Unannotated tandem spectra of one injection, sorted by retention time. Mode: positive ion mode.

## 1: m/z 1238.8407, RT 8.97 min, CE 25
217.1585 3
219.1740 4
221.1169 3
259.1687 100
415.1733 3
675.3491 4
691.3438 3
747.4032 4
803.4699 4
857.4047 5
913.4752 5
1238.8391 25

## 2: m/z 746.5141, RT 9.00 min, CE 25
86.0967 3
184.0729 100
185.0765 26
186.0775 10

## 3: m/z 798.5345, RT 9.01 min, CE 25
86.0968 25
95.0856 5
120.9661 14
146.9815 46
164.0079 13
184.0729 88
185.0763 11
186.0776 9
265.2523 10
327.2877 6
339.2888 15
340.2919 15
441.2371 5
459.2474 71
460.2505 71
613.5171 12
615.4749 49
635.5016 6
657.4838 33
739.4658 100
755.4592 12
798.5363 66

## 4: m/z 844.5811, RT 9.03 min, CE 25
86.0968 7
162.9553 7
184.0729 100
252.2682 6
264.2681 60
282.2785 6
502.4976 9
504.5128 4
520.5078 12
785.4496 10

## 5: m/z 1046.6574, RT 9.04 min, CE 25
884.6048 9
1046.6569 100

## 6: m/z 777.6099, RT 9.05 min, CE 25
86.0968 4
184.0729 100
185.0765 8

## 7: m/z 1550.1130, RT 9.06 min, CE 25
86.0968 4
184.0728 100
744.5524 9
806.5677 10

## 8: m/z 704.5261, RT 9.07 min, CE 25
184.0729 100
185.0764 14

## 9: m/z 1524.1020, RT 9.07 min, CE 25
86.0968 4
184.0728 100
718.5374 9
806.5674 10
1524.1002 3

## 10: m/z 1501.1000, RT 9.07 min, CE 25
86.0968 4
184.0729 100
185.0765 7
744.5535 5
745.5552 4
756.5522 5
757.5554 5
1501.1016 4

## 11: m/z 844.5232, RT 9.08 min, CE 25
86.0968 12
162.9553 19
184.0729 100
264.2681 18
520.5076 3
661.4565 5
785.4501 31
844.5144 15

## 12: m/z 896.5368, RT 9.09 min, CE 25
86.0968 18
146.9815 21
184.0730 17
550.3278 6
623.5029 11
645.4836 100
769.4761 61
828.5495 83

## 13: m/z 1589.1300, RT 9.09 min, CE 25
86.0968 4
184.0728 100
185.0765 6
782.5678 5
783.5710 5
806.5680 5
807.5708 5

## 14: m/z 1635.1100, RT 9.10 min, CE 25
86.0968 34
146.9815 32
184.0730 9
198.0886 9
623.5024 10
624.5053 8
645.4838 100
646.4872 78
769.4760 59
770.4793 49
820.5828 3
828.5494 84
829.5525 83
1635.1143 4

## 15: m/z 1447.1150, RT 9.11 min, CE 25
184.0728 100
703.5731 5
744.5521 9

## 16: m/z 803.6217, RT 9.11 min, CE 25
86.0968 4
184.0728 100
185.0764 8
803.6108 5

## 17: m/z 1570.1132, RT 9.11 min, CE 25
86.0968 4
184.0728 100
764.5573 10
806.5676 12

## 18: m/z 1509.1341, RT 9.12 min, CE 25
86.0968 3
184.0728 100
703.5734 5
806.5676 10

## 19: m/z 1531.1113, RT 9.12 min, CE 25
86.0968 26
146.9814 16
184.0729 14
198.0885 8
542.4896 78
623.5023 5
645.4837 56
666.4816 100
725.5549 100
769.4758 38
828.5493 64
1531.1165 5

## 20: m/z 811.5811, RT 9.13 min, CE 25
86.0968 5
184.0729 100
185.0764 38
186.0774 41
187.0807 11
188.0818 4
811.5900 10

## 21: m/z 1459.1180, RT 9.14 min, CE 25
86.0968 4
184.0728 100
703.5735 5
756.5524 8

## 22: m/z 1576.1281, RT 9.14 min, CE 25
86.0968 4
184.0729 100
770.5682 9
806.5677 10

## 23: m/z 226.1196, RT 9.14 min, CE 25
86.0968 8
124.9997 5
184.0729 100
226.1198 55

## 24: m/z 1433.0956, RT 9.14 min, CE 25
86.0968 4
104.1072 3
184.0729 100
438.0606 5
703.5733 5
730.5369 7

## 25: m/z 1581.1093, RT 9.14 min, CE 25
86.0968 9
104.1072 4
184.0729 100
185.0763 10
186.0772 4
198.0882 4
806.5641 9

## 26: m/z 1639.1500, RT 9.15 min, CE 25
86.0968 5
184.0728 100
185.0765 6
806.5682 6
807.5717 5
832.5839 5
833.5872 5

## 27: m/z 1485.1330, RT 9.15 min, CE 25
86.0968 4
184.0729 100
703.5734 5
782.5678 8

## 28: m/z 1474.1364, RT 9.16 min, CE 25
86.0968 3
184.0728 100
185.0765 7
770.5680 5
771.5713 5

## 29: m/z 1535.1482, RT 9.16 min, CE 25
86.0968 4
184.0728 100
703.5737 5
832.5833 8

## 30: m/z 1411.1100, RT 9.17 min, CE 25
86.0968 4
184.0728 100
185.0764 14
186.0775 4
707.5406 4

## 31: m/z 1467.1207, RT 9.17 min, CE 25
86.0968 3
184.0728 100
703.5735 5
764.5574 8

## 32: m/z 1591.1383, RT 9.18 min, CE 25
86.0968 4
184.0729 100
185.0765 13
186.0776 4

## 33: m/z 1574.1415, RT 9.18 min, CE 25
86.0968 5
184.0730 100
185.0764 12
186.0775 5

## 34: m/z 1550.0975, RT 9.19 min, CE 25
86.0967 4
184.0729 100
718.5378 5
744.5522 5
806.5678 6
832.5830 5

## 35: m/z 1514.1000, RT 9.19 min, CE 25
86.0968 4
184.0728 100
185.0765 12
706.5372 4
707.5408 5
807.5715 5
808.5758 4

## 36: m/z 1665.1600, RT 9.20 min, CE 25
86.0968 4
184.0728 100
185.0765 6
832.5834 12
833.5867 11

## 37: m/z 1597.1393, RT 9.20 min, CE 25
86.0968 4
184.0728 100
185.0764 6
764.5571 4
765.5606 4
832.5833 4
833.5864 5

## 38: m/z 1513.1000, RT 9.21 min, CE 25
86.0968 4
184.0729 100
185.0765 7
706.5370 6
707.5407 5
806.5680 5
807.5712 6

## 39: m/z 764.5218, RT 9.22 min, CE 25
86.0968 4
184.0729 100

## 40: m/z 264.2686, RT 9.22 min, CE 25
82.0656 1
264.2679 100

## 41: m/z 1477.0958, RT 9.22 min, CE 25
86.0968 3
184.0729 100
185.0765 7
706.5368 6
707.5404 5
770.5679 5
771.5712 6
1477.1023 4

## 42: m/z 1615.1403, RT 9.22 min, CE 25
86.0968 4
184.0729 100
185.0765 7
782.5679 6
783.5711 5
832.5834 5
833.5869 6

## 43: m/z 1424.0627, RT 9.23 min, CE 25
86.0968 3
184.0729 100
706.5369 11
718.5371 11
1424.0690 5

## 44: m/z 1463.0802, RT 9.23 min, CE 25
86.0968 4
184.0730 100
185.0766 7
706.5373 7
707.5405 6
756.5523 7
757.5557 8
1463.0863 5

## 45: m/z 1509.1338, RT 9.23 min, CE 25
86.0968 3
184.0728 100
703.5735 5
806.5679 10

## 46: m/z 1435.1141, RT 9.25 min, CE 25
86.0968 4
184.0728 100
703.5737 6
729.5214 3
732.5525 10
1435.1116 3

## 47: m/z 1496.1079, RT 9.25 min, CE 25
86.0968 4
184.0729 100
706.5371 11
790.5731 11
1496.1061 3

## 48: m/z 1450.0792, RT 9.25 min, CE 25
86.0968 4
184.0729 100
706.5370 11
744.5539 10
1450.0842 5

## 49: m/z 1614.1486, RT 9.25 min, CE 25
86.0968 4
184.0729 100
782.5676 11
832.5834 12

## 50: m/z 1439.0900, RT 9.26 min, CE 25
86.0968 3
184.0729 100
185.0765 7
706.5372 8
707.5406 8
732.5527 8
733.5560 8
1439.0856 7

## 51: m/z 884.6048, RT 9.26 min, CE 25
184.0730 7
722.5516 1
884.6040 100

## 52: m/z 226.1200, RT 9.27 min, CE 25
86.0968 7
124.9997 6
184.0729 100
226.1199 55

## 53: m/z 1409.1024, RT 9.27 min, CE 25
184.0729 100
703.5733 6
706.5370 10

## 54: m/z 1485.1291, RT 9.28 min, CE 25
86.0968 4
184.0728 100
185.0764 3
703.5734 4
782.5670 6
1485.1215 3

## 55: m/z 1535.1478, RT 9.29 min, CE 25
86.0968 4
184.0728 100
703.5734 4
832.5833 8

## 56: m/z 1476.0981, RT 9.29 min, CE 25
86.0968 4
184.0729 100
706.5370 5
732.5526 7
744.5535 7
770.5694 4
1476.0979 4

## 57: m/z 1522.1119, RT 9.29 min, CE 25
86.0968 4
184.0728 100
732.5524 10
790.5728 10

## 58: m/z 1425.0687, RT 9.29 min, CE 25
86.0968 3
184.0729 100
185.0765 8
706.5363 5
707.5396 5
718.5365 5
719.5392 5
1425.0742 6

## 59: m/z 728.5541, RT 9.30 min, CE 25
86.0968 26
146.9814 100
184.0730 49
413.2066 3
523.4712 37
545.4523 64
669.4449 54

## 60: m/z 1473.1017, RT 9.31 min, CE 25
86.0968 4
184.0728 100
185.0765 6
732.5526 4
733.5558 4
741.5604 3
1473.1062 3

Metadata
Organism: Homo sapiens
Instrument: ABI Sciex 6600 TripleTOF
Sample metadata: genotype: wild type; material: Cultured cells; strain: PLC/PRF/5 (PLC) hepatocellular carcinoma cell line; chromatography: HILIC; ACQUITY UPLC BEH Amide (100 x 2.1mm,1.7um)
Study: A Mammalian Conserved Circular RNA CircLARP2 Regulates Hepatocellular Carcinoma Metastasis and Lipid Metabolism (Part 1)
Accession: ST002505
